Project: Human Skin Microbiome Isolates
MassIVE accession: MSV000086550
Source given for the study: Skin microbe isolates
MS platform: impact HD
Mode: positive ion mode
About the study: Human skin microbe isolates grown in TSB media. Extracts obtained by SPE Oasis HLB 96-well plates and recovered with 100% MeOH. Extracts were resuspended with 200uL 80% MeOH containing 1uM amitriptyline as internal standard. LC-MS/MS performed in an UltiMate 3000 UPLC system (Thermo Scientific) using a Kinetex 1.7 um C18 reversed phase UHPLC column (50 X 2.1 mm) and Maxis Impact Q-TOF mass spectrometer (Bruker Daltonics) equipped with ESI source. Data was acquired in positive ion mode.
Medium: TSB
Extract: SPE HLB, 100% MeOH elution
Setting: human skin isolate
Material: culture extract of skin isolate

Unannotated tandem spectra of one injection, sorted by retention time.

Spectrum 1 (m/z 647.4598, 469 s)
Mass: 147.089 155.085 189.143 235.032 281.124 291.100 292.107 347.166 348.169 385.219 403.229 441.289 442.290 443.298 591.397 608.407 645.410 647.458
Relative: 8.4 1.3 4.3 1.3 1.3 8.1 1.5 14.3 3.8 4.1 2.6 17.4 5.0 1.7 5.9 1.2 1.2 100.0

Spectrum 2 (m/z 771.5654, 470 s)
Mass: 95.052 123.088 165.138 194.981 239.219 240.223 247.225 257.230 265.238 266.240 313.262 314.267 315.266 339.279 340.282 341.285 575.503 576.511 577.516 578.522 579.525 769.494
Relative: 3.6 2.9 2.6 21.0 9.5 4.0 3.3 3.3 8.9 3.7 100.0 23.0 3.6 65.4 20.3 2.7 6.8 2.7 42.7 17.3 4.7 3.8

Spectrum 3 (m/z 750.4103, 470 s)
Mass: 693.349 709.383 710.388 711.383 712.386 713.387
Relative: 2.2 100.0 47.6 58.0 20.6 4.6

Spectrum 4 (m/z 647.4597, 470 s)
Mass: 133.073 147.091 189.143 206.919 235.035 291.103 292.101 329.157 347.167 348.168 385.222 403.233 441.287 442.286 479.263 535.328 591.396 592.404 593.398 608.429 647.460
Relative: 2.8 9.2 4.8 1.0 1.4 5.0 2.4 1.4 21.4 3.8 2.8 1.9 17.0 6.2 1.2 1.1 1.7 2.2 1.2 3.2 100.0

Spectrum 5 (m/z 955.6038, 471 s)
Mass: 339.277 361.060 511.286 563.251 673.342 699.365 793.548 794.547 795.570 796.558 955.606
Relative: 3.3 2.4 5.1 1.5 5.2 2.8 28.0 9.2 3.1 1.4 100.0

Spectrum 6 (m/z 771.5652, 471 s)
Mass: 69.031 83.051 109.070 194.981 198.957 239.221 265.241 311.245 313.263 314.265 339.279 340.284 341.294 489.296 575.500 577.515 578.527 579.531 615.517 769.499
Relative: 3.1 5.0 4.1 55.8 3.6 8.7 4.9 7.3 100.0 23.1 92.5 21.2 3.3 3.7 7.3 39.1 17.8 5.8 3.6 8.2

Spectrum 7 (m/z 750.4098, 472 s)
Mass: 693.353 709.383 710.386 711.383 712.384 713.383
Relative: 2.1 100.0 47.9 56.9 19.3 2.9

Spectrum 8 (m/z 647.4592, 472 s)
Mass: 147.090 189.143 235.036 291.101 329.158 347.168 348.171 349.174 385.222 403.235 441.288 442.294 443.284 479.264 536.337 591.399 592.399 608.422 609.418 645.340 645.493 647.458
Relative: 7.8 4.4 2.8 6.0 1.4 23.6 4.0 1.5 4.3 1.6 15.6 5.9 1.1 1.6 1.1 4.1 1.8 3.8 1.3 1.4 2.0 100.0

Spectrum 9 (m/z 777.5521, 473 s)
Mass: 194.981 225.208 299.042 311.250 339.277 355.059 356.060 437.195 495.288 496.287 523.322 524.322 616.498 777.552
Relative: 3.3 1.8 2.0 2.0 2.8 3.0 1.7 1.6 14.6 2.7 9.9 2.7 2.9 100.0

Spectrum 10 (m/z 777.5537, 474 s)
Mass: 84.993 185.019 265.235 299.052 311.248 339.274 355.058 495.289 496.286 497.275 523.318 524.317 537.315 777.550
Relative: 2.0 2.3 3.0 2.0 2.3 4.6 3.9 17.7 2.5 2.2 8.6 2.2 2.4 100.0

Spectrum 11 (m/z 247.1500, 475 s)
Mass: 70.027 83.025 107.030 120.051 124.058 125.061 148.060 149.062 154.050 165.089 189.092
Relative: 2.0 4.7 11.1 3.4 100.0 4.0 20.9 3.2 3.1 9.1 3.0

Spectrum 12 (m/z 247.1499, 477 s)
Mass: 70.026 83.025 107.029 120.051 124.058 125.061 148.061 154.049 165.089
Relative: 2.8 4.0 9.6 4.3 100.0 4.9 24.8 3.4 12.9

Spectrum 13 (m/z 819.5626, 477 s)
Mass: 123.048 220.983 327.217 339.280 362.267 437.185 509.309 533.264 534.275 535.272 537.302 538.305 539.309 559.283 560.289 561.286 643.528 644.524 815.528 816.533 817.532 819.563
Relative: 0.9 2.2 1.3 3.3 1.0 1.1 1.6 6.4 6.3 1.3 17.7 7.4 0.9 3.0 2.9 1.1 3.4 1.6 13.4 36.6 9.4 100.0

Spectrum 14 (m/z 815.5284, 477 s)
Mass: 220.988 251.030 299.047 301.202 339.283 340.286 354.297 493.323 509.308 533.267 534.265 535.285 537.305 538.306 559.281 560.288 603.542 643.530 797.508 798.536 815.529
Relative: 1.6 1.4 1.5 1.7 4.4 2.2 1.4 2.0 1.5 20.5 3.2 1.3 17.1 6.0 11.7 3.8 1.9 5.7 2.1 1.3 100.0

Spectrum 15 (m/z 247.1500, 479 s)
Mass: 107.030 120.052 124.058 125.061 148.060 149.062 154.047 165.088 189.095
Relative: 5.2 3.3 100.0 3.9 27.9 3.3 4.5 13.3 2.9

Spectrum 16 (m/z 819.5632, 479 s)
Mass: 301.199 327.217 339.277 509.300 533.269 534.274 537.301 538.301 559.284 560.285 643.528 815.527 816.532 817.534 819.563
Relative: 1.2 1.3 1.4 1.2 7.1 3.4 16.4 4.1 3.2 2.0 4.0 15.1 50.1 14.5 100.0

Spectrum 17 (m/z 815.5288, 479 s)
Mass: 279.030 301.201 327.215 339.280 340.286 361.260 515.254 515.325 533.267 534.269 535.280 537.300 538.303 559.284 560.287 561.297 603.539 643.530 644.529 685.533 797.522 815.529
Relative: 1.4 1.9 3.1 6.2 1.6 1.2 1.1 1.4 18.6 4.5 1.0 17.8 4.3 7.4 2.9 1.8 1.4 3.2 1.3 1.3 2.2 100.0

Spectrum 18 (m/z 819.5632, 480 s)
Mass: 217.014 220.987 301.202 327.218 339.282 509.299 510.314 533.267 534.273 535.279 537.302 538.306 539.307 559.288 560.289 643.526 644.535 798.521 815.530 816.532 817.534 819.563
Relative: 0.8 0.9 1.0 0.8 0.9 1.7 0.8 6.0 4.4 1.0 18.1 5.9 2.1 2.4 1.6 3.4 1.1 0.9 13.5 31.9 8.1 100.0

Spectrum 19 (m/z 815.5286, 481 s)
Mass: 220.983 265.237 279.031 301.200 327.218 339.279 340.284 361.266 509.304 533.266 534.270 537.302 538.302 559.288 560.285 603.536 604.538 643.528 644.534 797.519 798.522 815.529
Relative: 1.9 2.4 2.0 2.8 3.0 11.6 1.3 1.2 2.8 16.2 5.7 22.5 4.7 9.1 3.0 2.1 1.6 7.0 1.6 1.7 1.3 100.0

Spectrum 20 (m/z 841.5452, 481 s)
Mass: 327.215 339.273 368.346 541.267 559.283 560.286 594.321 770.556 771.561 823.548 838.453 841.545
Relative: 2.3 1.3 1.3 1.4 23.4 6.8 1.3 1.7 1.3 2.5 2.0 100.0

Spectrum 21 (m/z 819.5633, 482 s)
Mass: 327.213 339.281 340.281 361.264 509.301 510.311 533.265 534.270 537.303 538.305 539.302 559.289 560.283 643.526 644.532 685.538 765.543 798.528 815.529 816.534 817.531 819.564
Relative: 1.3 0.8 0.9 0.9 1.1 0.9 4.1 2.2 16.4 4.9 1.4 1.4 1.9 2.4 1.2 0.8 0.6 0.6 5.7 17.3 5.5 100.0

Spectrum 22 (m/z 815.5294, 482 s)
Mass: 160.958 279.036 301.197 327.215 339.278 340.282 361.264 493.326 509.306 515.320 533.267 534.269 537.301 538.307 541.271 559.283 560.300 603.535 643.524 644.522 685.559 815.528
Relative: 1.8 1.8 2.1 2.1 11.6 3.4 1.6 2.5 2.8 1.6 15.5 5.5 30.5 10.2 1.6 10.4 2.4 3.0 7.1 2.2 1.6 100.0

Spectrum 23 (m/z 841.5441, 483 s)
Mass: 160.957 311.282 327.216 339.275 340.307 559.283 560.290 561.293 770.554 771.564 841.544
Relative: 1.7 2.0 2.0 2.1 1.7 23.5 7.6 1.6 3.3 1.7 100.0

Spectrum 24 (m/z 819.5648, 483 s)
Mass: 279.027 339.282 340.282 361.268 509.304 533.266 534.273 535.281 537.303 538.308 539.305 559.289 560.284 561.287 643.530 644.532 685.542 815.533 816.532 817.531 817.819 819.563
Relative: 0.9 2.3 1.2 1.4 2.2 8.8 4.1 1.1 22.8 5.0 1.2 3.6 1.0 1.0 2.7 1.9 1.0 12.8 36.3 11.4 1.1 100.0

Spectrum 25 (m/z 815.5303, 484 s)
Mass: 97.072 220.986 301.201 327.217 339.281 437.195 449.283 493.309 509.302 533.268 534.268 537.300 538.303 559.286 560.281 603.533 643.526 797.520 815.529
Relative: 1.4 2.1 1.2 1.3 3.7 1.7 1.3 1.5 2.5 19.8 5.6 12.0 4.6 7.7 2.0 1.6 4.5 2.5 100.0

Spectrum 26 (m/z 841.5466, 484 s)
Mass: 327.216 541.273 559.283 560.283 770.560 771.562 841.544
Relative: 2.6 2.9 21.3 9.1 2.7 3.7 100.0

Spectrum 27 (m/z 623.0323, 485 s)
Mass: 125.963 269.923 287.936 289.930 290.914 291.925 292.910 331.944 351.949 353.946 371.959 393.963 413.970 415.965 455.983 457.977 475.989 477.986 540.005 541.009 558.013 623.032
Relative: 4.7 5.0 4.7 5.2 5.6 5.4 5.5 11.4 8.9 5.4 4.9 21.8 15.3 11.5 19.9 6.2 23.1 37.9 100.0 9.1 35.2 87.5

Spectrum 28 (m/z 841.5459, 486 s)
Mass: 160.958 220.985 283.248 327.213 339.286 368.353 541.278 559.286 560.288 561.293 770.559 771.557 841.545
Relative: 1.9 1.4 1.6 2.5 1.5 2.0 2.7 20.7 7.3 1.9 1.4 1.7 100.0

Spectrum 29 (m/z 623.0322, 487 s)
Mass: 289.930 290.917 331.943 333.940 351.951 353.948 391.967 393.963 413.970 415.968 455.982 457.978 475.989 477.985 540.004 541.005 558.015 559.019 623.031
Relative: 4.8 5.6 12.0 4.5 8.0 7.3 4.4 20.5 15.3 10.3 17.7 5.2 20.8 35.3 100.0 8.7 27.7 3.9 92.1

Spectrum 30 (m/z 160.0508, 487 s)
Mass: 115.022 116.031 117.027 130.036 131.042 132.052 142.038 143.046 160.051
Relative: 19.4 4.7 23.1 100.0 15.5 21.0 5.5 30.6 39.8

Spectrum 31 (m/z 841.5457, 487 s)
Mass: 283.248 327.218 365.217 559.282 560.291 770.565 779.562 780.573 823.526 824.541 841.545
Relative: 1.8 2.4 1.6 22.3 6.0 2.9 2.5 1.8 1.7 1.6 100.0

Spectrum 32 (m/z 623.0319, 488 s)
Mass: 269.919 289.931 290.914 291.929 329.949 331.942 351.950 353.948 393.964 395.957 413.972 415.967 455.981 457.979 475.989 477.986 478.977 540.005 541.010 558.016 623.033
Relative: 5.1 7.8 4.0 4.5 5.8 9.9 10.0 3.9 23.6 5.3 15.6 12.7 21.6 6.8 21.6 37.4 4.8 100.0 10.5 34.7 88.9

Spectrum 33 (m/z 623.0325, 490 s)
Mass: 269.920 289.930 290.913 291.926 329.949 331.943 333.941 339.281 351.949 353.948 373.958 393.962 413.968 415.964 455.983 457.979 475.989 477.985 540.004 541.005 558.014 623.032
Relative: 5.4 7.8 4.8 5.4 5.2 11.2 4.5 4.3 7.8 5.3 4.4 25.7 13.6 11.9 17.1 4.5 22.1 36.8 100.0 7.9 32.8 67.8

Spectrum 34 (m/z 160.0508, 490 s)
Mass: 115.023 117.026 130.037 131.039 132.053 133.047 140.022 143.045 160.051
Relative: 24.4 17.6 100.0 16.6 21.9 6.5 7.5 31.4 39.8

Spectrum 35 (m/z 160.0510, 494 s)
Mass: 115.023 117.026 130.036 132.054 142.040 143.046 144.045 158.037 160.051
Relative: 21.1 4.6 100.0 24.0 5.7 21.8 4.5 5.1 23.2

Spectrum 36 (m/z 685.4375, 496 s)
Mass: 685.437
Relative: 100.0

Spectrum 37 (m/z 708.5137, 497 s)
Mass: 311.284 439.197 440.198 494.965 495.263 496.265 497.271 537.481 551.327 552.331 553.332 607.392 608.395 609.397 663.456 664.456 665.460 666.469 705.353 705.474 706.374
Relative: 3.2 16.1 7.0 3.5 93.6 25.9 7.2 3.6 100.0 41.6 8.1 96.5 44.7 11.4 69.9 41.0 7.3 5.3 3.5 3.6 3.5

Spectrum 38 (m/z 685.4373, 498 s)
Mass: 685.437
Relative: 100.0

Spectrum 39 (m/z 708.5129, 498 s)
Mass: 383.135 439.198 440.200 495.263 496.266 497.277 551.326 552.329 553.333 607.390 608.391 609.399 663.455 664.454 665.459
Relative: 2.4 9.8 4.4 88.6 28.1 7.0 100.0 40.2 8.6 89.0 44.0 9.2 67.9 40.3 8.3

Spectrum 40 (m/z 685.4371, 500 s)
Mass: 685.437
Relative: 100.0

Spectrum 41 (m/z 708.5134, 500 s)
Mass: 383.130 437.187 439.198 440.200 441.198 495.262 496.267 497.272 537.484 551.327 552.331 553.336 607.390 608.395 609.407 663.455 664.457 665.458 708.505
Relative: 6.1 2.9 15.5 7.0 3.5 81.5 26.8 4.4 2.5 98.9 38.8 5.7 100.0 44.8 5.0 58.2 36.1 10.1 2.3

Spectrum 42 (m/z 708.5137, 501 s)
Mass: 311.287 439.199 440.200 495.263 496.267 497.272 537.482 551.327 552.329 553.338 607.392 608.396 609.400 663.452 664.459 665.460
Relative: 2.3 16.5 6.0 90.1 24.5 7.0 2.2 100.0 36.2 6.2 87.6 40.3 7.1 61.1 31.0 9.2

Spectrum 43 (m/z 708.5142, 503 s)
Mass: 383.131 439.198 440.204 495.264 496.269 497.269 551.327 552.332 553.335 554.335 607.389 608.395 609.400 663.455 664.456 665.456 666.451
Relative: 2.7 19.8 4.2 84.3 28.4 7.2 100.0 36.4 6.8 2.3 81.2 43.3 7.6 64.0 32.1 7.1 2.7

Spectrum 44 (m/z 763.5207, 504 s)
Mass: 101.038 102.041 102.093 137.032 198.952 495.258 551.326 607.401 663.451
Relative: 100.0 10.6 4.4 4.4 6.0 10.2 16.0 12.1 7.7

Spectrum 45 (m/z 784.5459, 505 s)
Mass: 105.038 106.041 122.066 123.069 124.057 125.062 194.980 339.275 439.203 495.262 496.266 551.326 552.326 553.331 607.389 608.395 609.392 663.454 664.458 665.461 780.565 781.576
Relative: 65.8 15.4 85.3 14.7 100.0 8.3 8.7 4.4 9.6 52.2 10.6 57.8 17.2 5.4 72.4 28.2 8.1 55.1 30.1 5.3 5.6 5.7

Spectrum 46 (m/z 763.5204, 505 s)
Mass: 101.038 102.042 311.281 495.259 496.269 551.335 607.389 663.446
Relative: 100.0 10.2 4.3 9.4 7.2 6.2 11.6 6.0

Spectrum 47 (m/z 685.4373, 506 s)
Mass: 685.437
Relative: 100.0

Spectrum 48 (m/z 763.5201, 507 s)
Mass: 101.038 102.041 102.095 194.981 198.953 495.257 496.274 551.338 607.391 663.451 664.454 685.419
Relative: 100.0 16.6 7.0 6.8 13.6 9.5 5.4 8.3 14.9 6.6 11.4 5.4

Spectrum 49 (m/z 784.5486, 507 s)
Mass: 103.023 105.038 106.041 122.067 123.068 124.058 125.059 194.982 439.202 440.198 495.263 496.266 497.264 551.326 552.328 607.390 608.398 663.455 664.459 665.459 781.490 781.581
Relative: 4.7 86.2 15.5 63.6 7.0 100.0 9.6 13.3 5.6 2.9 43.8 18.0 5.1 61.9 14.5 55.7 28.6 40.5 25.8 5.2 3.3 7.2

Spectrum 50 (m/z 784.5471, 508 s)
Mass: 64.938 103.020 105.038 106.041 122.066 123.069 124.058 125.058 194.980 439.197 495.262 496.267 551.327 552.330 553.335 607.392 608.396 609.409 663.453 664.461 665.455 782.196
Relative: 4.3 4.7 78.9 6.2 81.2 10.0 100.0 10.1 12.3 8.0 46.9 13.2 68.4 25.1 7.3 71.0 31.4 6.9 41.3 32.4 7.8 6.2

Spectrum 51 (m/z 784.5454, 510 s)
Mass: 103.021 105.038 106.040 122.067 123.071 124.057 125.060 194.982 439.201 495.261 496.268 497.263 551.326 552.328 553.333 607.392 608.390 609.393 663.455 664.458 665.469 781.503
Relative: 4.4 88.9 5.8 100.0 7.2 99.2 10.8 10.0 11.6 53.1 15.5 4.4 63.9 19.3 3.8 69.7 30.4 4.0 57.8 35.3 3.8 4.4

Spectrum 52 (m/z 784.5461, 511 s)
Mass: 105.038 106.040 122.066 123.066 124.058 125.055 194.981 226.930 495.262 496.261 497.271 551.327 552.326 607.391 608.392 609.393 663.452 664.458 665.467 781.715 782.189 784.552
Relative: 88.3 10.9 61.7 8.7 100.0 6.3 21.1 5.1 63.3 10.0 6.6 56.2 24.0 48.6 15.9 5.1 24.8 27.7 4.4 4.2 5.6 4.4

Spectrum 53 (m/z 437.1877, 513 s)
Mass: 179.045 181.062 183.130 235.117 379.166 435.198 435.265 437.188
Relative: 5.5 5.5 5.2 6.1 6.1 11.1 8.1 100.0

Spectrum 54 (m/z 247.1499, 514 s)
Mass: 83.024 107.028 124.057 125.060 148.060 165.089 189.095
Relative: 2.6 10.3 100.0 5.0 30.9 14.3 3.1

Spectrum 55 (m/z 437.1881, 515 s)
Mass: 90.942 209.059 226.930 303.101 379.165 437.187
Relative: 7.8 7.9 5.3 7.0 5.2 100.0

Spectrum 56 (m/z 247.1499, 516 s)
Mass: 83.024 107.028 124.057 125.058 148.061 165.088
Relative: 2.1 10.1 100.0 5.7 23.4 7.6

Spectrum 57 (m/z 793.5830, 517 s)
Mass: 90.939 198.954 226.931 497.302 498.314 537.328 725.435 791.488 793.584
Relative: 4.5 13.4 9.6 17.1 8.4 7.3 4.9 9.0 100.0

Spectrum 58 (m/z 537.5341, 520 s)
Mass: 90.943 158.939 254.231 256.245 281.281 282.266 283.271 284.277 299.293 300.294 311.284
Relative: 3.2 3.8 3.0 2.1 17.5 100.0 19.9 4.5 16.4 6.0 4.7

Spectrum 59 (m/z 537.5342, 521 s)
Mass: 90.942 158.940 226.934 256.248 281.281 282.266 283.269 284.272 299.293 300.297 311.284 535.301
Relative: 4.4 4.5 2.6 8.1 17.7 100.0 26.7 3.6 16.1 4.5 4.7 2.0

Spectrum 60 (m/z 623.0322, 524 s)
Mass: 158.941 289.928 290.913 291.926 331.943 333.936 351.953 352.927 353.947 393.962 395.958 413.975 415.966 455.982 457.977 475.988 477.985 478.976 540.005 541.005 558.016 623.033
Relative: 6.5 7.8 4.0 4.8 10.2 3.9 5.6 4.3 4.1 22.6 4.6 17.4 12.4 13.8 7.0 21.5 34.9 3.9 100.0 10.1 27.9 93.6
